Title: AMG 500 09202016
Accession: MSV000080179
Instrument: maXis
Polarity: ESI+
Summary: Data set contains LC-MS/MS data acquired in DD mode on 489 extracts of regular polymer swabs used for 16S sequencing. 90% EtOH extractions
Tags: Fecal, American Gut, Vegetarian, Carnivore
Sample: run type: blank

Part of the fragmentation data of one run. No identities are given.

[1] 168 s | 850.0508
MAJOR [10-100%]: [675.9778; 807.9987; 809.0103; 850.0446]
MINOR [0-10%]: [210.9176; 232.9254; 233.9824; 236.9557; 243.9429; 244.9213; 245.9380; 246.9229; 299.9301; 319.9327; 339.9390; 431.9511; 436.9357; 523.9580; 543.9541; 563.9738; 592.0306; 655.9890; 693.9811; 695.9885]

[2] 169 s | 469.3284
MAJOR [10-100%]: [89.0586; 93.0687; 102.0910; 123.1168; 168.1066; 188.1109; 213.2240; 388.9791; 392.1572; 420.9784; 425.0027; 469.3264]
MINOR [0-10%]: [81.0709; 82.0760; 86.0641; 87.0654; 95.0758; 99.1104; 115.9700; 137.0811; 197.9177; 221.0456; 221.1370; 238.9639; 256.1514; 266.9927; 268.9859; 285.0557; 289.1375; 341.7171; 343.3008; 355.1943; 390.2635; 404.9205; 467.2699; 467.3123]

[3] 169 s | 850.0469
MAJOR [10-100%]: [245.9361; 808.0024; 809.0172; 850.0469]
MINOR [0-10%]: [164.9589; 185.9428; 228.9122; 232.9211; 243.9419; 246.9225; 262.9434; 266.9217; 299.9279; 317.9406; 319.9338; 359.9478; 460.9900; 515.6573; 655.9662; 675.9803; 810.0148]

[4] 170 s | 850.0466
MAJOR [10-100%]: [808.0009; 809.0009; 850.0469]
MINOR [0-10%]: [175.9922; 182.9678; 183.9530; 210.9186; 228.9291; 232.9274; 243.9404; 245.9354; 246.9183; 248.9202; 266.9228; 319.9363; 339.9472; 357.9578; 431.9440; 461.9935; 471.9526; 543.9581; 563.9639; 583.9774; 675.9862; 676.9799; 810.0080]

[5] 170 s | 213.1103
MAJOR [10-100%]: [121.0297; 213.1093]
MINOR [0-10%]: [79.0565; 99.0771; 102.9689; 111.0795; 111.1150; 173.0628; 177.0183; 197.1207]

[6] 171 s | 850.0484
MAJOR [10-100%]: [245.9381; 808.0021; 808.9996; 850.0532]
MINOR [0-10%]: [123.1186; 175.9874; 228.9120; 232.9258; 236.9590; 246.9237; 248.9178; 265.9448; 266.9249; 268.9217; 291.9420; 297.9306; 411.9465; 431.9510; 439.9958; 451.9559; 543.9592; 655.9783; 675.9819; 676.9883; 695.9896; 807.8554; 809.9956]

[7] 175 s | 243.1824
MAJOR [10-100%]: [156.1387; 157.1449; 183.1493]
MINOR [0-10%]: [85.0654; 95.0837; 96.0868; 97.0989; 111.0814; 113.1320; 123.1136; 127.0769; 143.0361; 149.0959; 155.9628; 156.0240; 158.1550; 175.0597; 176.9830; 178.9836; 182.1644; 183.1026; 184.1517; 197.9671; 211.1265; 215.0565; 220.1318; 224.1665; 226.1807; 230.1064; 237.0037]

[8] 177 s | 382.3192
MAJOR [10-100%]: [87.0611; 145.0474; 156.1393; 183.1517; 184.1527; 193.1377; 199.1283]
MINOR [0-10%]: [84.9474; 89.0617; 102.0917; 111.1188; 156.1051; 171.0569; 174.8928; 175.1066; 184.1828; 191.1263; 195.9384; 207.0540; 223.1485; 230.1437; 238.1484; 245.1564; 247.0957; 249.0977; 260.9077; 267.2126; 284.1883; 288.9998; 295.8931; 320.1105; 322.1721; 331.1889; 331.2188; 347.1524; 373.9889]

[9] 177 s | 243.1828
MAJOR [10-100%]: [156.1422; 157.1418; 183.1501; 184.1564; 185.1319; 190.0450; 215.0298; 226.1785]
MINOR [0-10%]: [84.0726; 160.9070; 195.0169; 203.0612; 213.0366; 217.2008; 220.1386]

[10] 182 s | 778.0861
MAJOR [10-100%]: [162.9590; 233.9827; 243.9426; 244.0462; 322.9402; 378.7849; 449.9684; 541.9707; 561.9659; 639.4080; 693.9842; 695.0043; 736.0388; 737.0368; 778.0877]
MINOR [0-10%]: [82.9456; 161.9764; 171.0338; 225.9265; 234.9344; 245.9334; 246.9211; 266.1256; 267.0659; 287.9495; 297.9290; 297.9704; 315.9433; 338.9295; 376.8720; 533.4567; 548.0256; 583.7172; 643.6545; 658.8810; 731.9927]

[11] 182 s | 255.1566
MAJOR [10-100%]: [86.0082; 123.1159; 255.1574]
MINOR [0-10%]: [97.1022; 107.0486; 119.0013; 140.1376; 150.1611; 151.1110; 161.0938; 163.0708; 179.0332; 181.0489; 197.0285; 197.9747; 212.0158; 213.9185; 221.0394; 245.1502]

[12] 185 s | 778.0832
MAJOR [10-100%]: [224.9599; 246.9232; 297.9308; 541.9601; 562.9815; 693.9944; 694.9974; 736.0376]
MINOR [0-10%]: [91.0575; 122.9934; 123.1119; 152.9893; 163.9472; 225.0373; 234.9704; 236.9641; 241.0223; 243.9406; 244.9196; 330.1998; 337.9435; 341.9305; 344.9965; 345.0637; 358.9357; 373.0072; 399.8794; 449.9652; 468.9616; 502.9631; 561.9695; 565.3238; 581.9689; 676.9858; 696.0209; 737.0355]

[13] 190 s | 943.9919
MAJOR [10-100%]: [622.8740; 637.8950; 744.1052; 908.2929; 943.9877]
MINOR [0-10%]: [86.1011; 226.9702; 243.0911; 294.8640; 302.9556; 370.8987; 385.0019; 421.0815; 616.4532; 628.8630; 635.1840; 635.3627; 638.4602; 642.9915; 720.9002; 722.8611; 725.0951; 810.8714; 828.7064; 845.8107; 849.2004; 856.0878; 899.6699; 926.5511; 927.9672; 940.9912]

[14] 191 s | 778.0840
MAJOR [10-100%]: [243.9409; 541.9571; 693.8998; 693.9877; 695.0049; 736.0289]
MINOR [0-10%]: [95.1306; 133.9855; 134.0221; 137.0075; 150.0603; 153.9907; 164.9665; 194.0048; 215.9693; 223.9277; 232.9667; 294.0964; 318.0731; 318.1481; 337.9435; 389.9872; 398.9684; 409.9451; 449.9535; 455.3008; 457.2848; 484.0000; 498.0039; 561.9781; 581.9780; 647.2861; 662.6929; 696.0008; 731.5435; 778.0864]

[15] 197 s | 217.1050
MAJOR [10-100%]: [135.0546; 156.0595; 206.1091; 217.1058]
MINOR [0-10%]: [80.9505; 144.9838; 181.1565; 199.8683; 201.2041]

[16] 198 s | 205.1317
MAJOR [10-100%]: [174.0809; 178.1210; 205.1329]
MINOR [0-10%]: [133.0734; 164.1181; 174.1510; 181.0348; 189.0782; 191.0250; 203.0988]

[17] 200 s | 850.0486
MAJOR [10-100%]: [808.0001; 809.0016; 850.0455]
MINOR [0-10%]: [243.9434; 245.9366; 246.9165; 248.9171; 320.9214; 523.9564; 563.9640; 655.9735; 675.9844; 807.8992; 810.0137]

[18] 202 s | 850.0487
MAJOR [10-100%]: [808.0018; 808.9999; 850.0386]
MINOR [0-10%]: [182.9706; 185.9490; 210.9208; 243.9427; 245.9365; 246.9262; 247.9342; 248.9173; 299.9297; 319.9290; 411.9395; 431.9415; 543.9532; 563.9628; 583.9760; 655.9699; 675.9783; 810.0111]

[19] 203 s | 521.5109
MAJOR [10-100%]: [99.9849; 118.0810; 129.0538; 151.0106; 152.9749; 175.9880; 195.1065; 202.1139; 221.1762; 243.0898; 245.9445; 246.9202; 250.0022; 260.9769; 262.1129; 262.9367; 284.9953; 299.0418; 321.9861; 346.9505; 352.8664; 359.2520; 395.4860; 433.1118; 441.7943; 442.4940; 442.9865; 451.4924; 454.1131; 458.8181; 460.9432; 463.2516; 498.4955; 507.4972; 516.4983; 519.3315]

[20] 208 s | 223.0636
MAJOR [10-100%]: [89.0596; 91.0561; 97.9667; 121.0642; 131.9737; 133.0845; 140.9848; 149.0231; 156.0084; 178.0792; 178.1166; 181.9026; 188.9733; 206.1948; 207.0353; 208.9767; 209.0116; 209.2214; 223.0599]

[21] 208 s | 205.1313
MAJOR [10-100%]: [115.9996; 178.1186; 179.1310; 196.1337; 205.1336]
MINOR [0-10%]: [115.9627]

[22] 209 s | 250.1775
MAJOR [10-100%]: [250.1799]
MINOR [0-10%]: [131.0684; 132.9706; 133.9697; 137.0007; 151.9814; 158.9730]

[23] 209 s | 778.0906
MAJOR [10-100%]: [93.0141; 125.1266; 233.9821; 243.9415; 246.9167; 333.0168; 355.2193; 409.9513; 427.9420; 449.9516; 561.9602; 693.9927; 695.0009; 736.0416]
MINOR [0-10%]: [167.9375; 172.1069; 176.9775; 220.9021; 236.9853; 241.9566; 247.0110; 274.9236; 279.8529; 299.2562; 317.8999; 323.9013; 337.9427; 357.9447; 493.3367; 519.2914; 531.0980; 541.9706; 576.8404; 620.8497; 667.1381; 679.9239]

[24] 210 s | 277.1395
MAJOR [10-100%]: [94.0674; 99.9868; 123.0110; 134.9441; 134.9851; 149.0223; 153.0584; 159.0272; 159.0793; 165.0913; 178.0225; 178.0760; 188.9666; 191.0545; 192.0210; 205.1063; 229.9976; 248.0058; 251.0818; 274.0275; 277.1431]
MINOR [0-10%]: [135.9998; 178.9299; 232.7709; 232.8153]

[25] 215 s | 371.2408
MAJOR [10-100%]: [371.2416]
MINOR [0-10%]: [95.0076; 129.0524; 145.0471; 158.0126; 167.0535; 170.1921; 199.9972; 202.1068; 223.0676; 245.1078; 261.0742; 261.8771; 266.9035; 267.0001; 277.0656; 318.9982; 319.9935; 329.1936; 329.8049; 331.0966; 331.2052; 346.8872; 349.0152; 351.0384; 355.0576; 355.1128; 369.2173; 369.2539]

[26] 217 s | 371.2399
MAJOR [10-100%]: [249.0600; 371.2410]
MINOR [0-10%]: [119.0856; 123.0423; 123.0706; 167.0053; 195.0945; 197.1317; 199.1458; 224.9615; 242.9311; 245.1096; 247.0018; 265.1934; 268.9725; 275.9594; 284.9693; 291.1791; 335.3877; 352.0418; 352.2415; 355.2491; 357.0767; 359.2166; 369.1519; 369.2088]

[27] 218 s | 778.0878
MAJOR [10-100%]: [243.9445; 257.1714; 561.9807; 693.9865; 736.0338]
MINOR [0-10%]: [134.9931; 153.9838; 178.9125; 182.9642; 189.0444; 212.9202; 233.9848; 242.9308; 248.9117; 254.9818; 256.9721; 269.9386; 295.9397; 297.9258; 299.0496; 315.1213; 315.9439; 379.1373; 438.9178; 481.1542; 507.3008; 527.1488; 541.0022; 560.9169; 563.9995; 576.8087; 579.9821; 602.8691; 644.0466; 718.0609; 775.3242]

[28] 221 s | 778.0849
MAJOR [10-100%]: [243.9429; 245.9382; 285.0638; 693.9919; 694.9986; 726.2886; 736.0409]
MINOR [0-10%]: [82.9442; 164.0526; 229.0126; 233.0581; 236.9624; 247.0059; 248.9331; 255.9660; 265.1655; 279.9582; 282.9124; 302.9250; 316.9008; 346.8979; 430.9448; 433.8607; 442.9213; 448.9261; 473.1476; 561.0010; 568.9726; 579.9877; 671.0405; 682.9932; 696.0020; 697.8722; 740.9479; 755.1240; 756.9127]

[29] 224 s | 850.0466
MAJOR [10-100%]: [245.9374; 675.9775; 808.0010; 809.0099; 850.0444]
MINOR [0-10%]: [98.9529; 175.9877; 182.9659; 200.9632; 212.9152; 225.9275; 228.9400; 232.9239; 243.9413; 246.9211; 247.9306; 248.9164; 254.9758; 297.9313; 299.9270; 319.9379; 336.9345; 346.9810; 359.9478; 389.9251; 441.9788; 471.9548; 523.9469; 543.9581; 563.9631; 655.9741; 657.9814; 676.9780; 693.9810; 695.9880; 809.9924]

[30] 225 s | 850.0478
MAJOR [10-100%]: [675.9759; 808.0035; 809.0037; 850.0433]
MINOR [0-10%]: [175.9882; 185.9512; 212.9140; 236.9615; 245.9377; 246.9151; 247.9316; 248.9142; 254.9680; 299.9232; 319.9333; 471.9712; 543.9544; 563.9697; 676.9866; 693.9879]

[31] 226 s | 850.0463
MAJOR [10-100%]: [808.0032; 809.0022; 850.0486]
MINOR [0-10%]: [175.9903; 183.9578; 227.9287; 243.9387; 245.9373; 246.9192; 254.9727; 299.9277; 339.9416; 431.9446; 675.9749; 693.9951; 810.0037]

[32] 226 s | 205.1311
MAJOR [10-100%]: [167.0459; 178.1179; 196.1298; 205.1328]
MINOR [0-10%]: [164.9722; 183.0321]

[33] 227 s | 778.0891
MAJOR [10-100%]: [245.9378; 277.9203; 693.9919; 736.0461]
MINOR [0-10%]: [162.9657; 165.9395; 180.0663; 182.9855; 183.9558; 185.9421; 207.0527; 216.9475; 226.9200; 240.8316; 241.9448; 244.9210; 246.9192; 280.9696; 286.9607; 307.0155; 315.9359; 337.1975; 356.1563; 391.9760; 413.1927; 413.2194; 419.9989; 429.9531; 434.1092; 494.7579; 559.9707; 561.9680; 562.9758; 567.4777; 646.9654; 694.9968]

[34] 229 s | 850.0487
MAJOR [10-100%]: [675.9755; 808.0011; 809.0027; 850.0521]
MINOR [0-10%]: [127.9888; 145.0236; 149.9483; 155.9827; 175.9946; 183.9523; 198.0191; 227.9248; 243.9402; 245.9337; 246.9240; 313.2823; 319.9328; 320.9132; 358.9813; 407.1031; 451.9553; 508.9372; 523.9487; 543.9634; 583.9672; 648.8532; 655.9758; 676.9763; 693.9982; 695.9902; 809.9887]

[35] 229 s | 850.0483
MAJOR [10-100%]: [245.9378; 675.9707; 807.9980; 808.9998]
MINOR [0-10%]: [153.9831; 173.9979; 185.9507; 210.9180; 227.9306; 246.9204; 247.9329; 256.9665; 299.9269; 329.9853; 349.0082; 431.9538; 451.9535; 563.9634; 655.9728; 676.9738; 693.9886; 790.0240; 810.0074; 850.0576]

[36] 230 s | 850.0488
MAJOR [10-100%]: [245.9376; 675.9851; 807.9991; 809.0048; 850.0474]
MINOR [0-10%]: [149.9483; 175.9889; 177.9838; 181.9950; 203.9603; 232.9201; 243.9435; 246.9169; 248.9186; 297.9315; 317.9630; 318.9366; 339.9497; 359.9413; 377.1030; 431.9485; 471.9757; 523.9511; 543.9680; 558.9551; 563.9781; 592.0330; 655.9536; 694.0042; 694.9800; 695.9871; 807.8907; 810.0112]

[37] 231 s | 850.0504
MAJOR [10-100%]: [245.9362; 675.9783; 808.0022; 808.9937; 850.0477]
MINOR [0-10%]: [125.1224; 164.9598; 175.9868; 227.9337; 229.9216; 243.9422; 246.9200; 247.9391; 248.9143; 250.9097; 320.9173; 326.9814; 328.9679; 359.9474; 411.8897; 451.9507; 500.9609; 539.8358; 543.9556; 563.9658; 676.9842; 693.9929; 742.3131; 807.9174; 809.9928]

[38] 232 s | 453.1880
MAJOR [10-100%]: [359.2386; 453.1872]
MINOR [0-10%]: [125.0793; 133.0039; 135.1151; 158.9672; 161.0921; 167.0142; 168.9757; 171.1411; 191.0285; 205.0755; 212.9364; 228.0360; 236.9602; 244.1416; 249.0437; 303.0646; 338.9036; 367.1831; 385.1946; 395.1795; 410.9725; 422.9810; 447.7867]

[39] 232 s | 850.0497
MAJOR [10-100%]: [245.9371; 808.0017; 809.0034]
MINOR [0-10%]: [141.0743; 209.9602; 210.9261; 225.9371; 227.9264; 232.9235; 236.9597; 243.9387; 246.9206; 297.9353; 319.9380; 398.8130; 431.9395; 451.9545; 452.9329; 471.9578; 675.9822; 676.9760; 693.9940; 807.7823; 807.9204; 850.0558]

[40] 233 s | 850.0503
MAJOR [10-100%]: [675.9835; 808.0008; 809.0061; 850.0474]
MINOR [0-10%]: [157.0315; 162.0374; 164.9596; 165.9474; 175.9889; 212.9156; 226.9751; 227.9272; 228.9062; 232.9645; 245.9390; 246.9204; 247.9358; 248.9183; 257.9722; 266.9264; 298.9688; 299.9285; 317.9393; 347.9862; 355.9351; 431.9439; 471.9626; 472.9729; 523.9621; 543.9593; 583.9909; 611.2884; 655.9681; 676.9875; 808.9429; 810.0114]
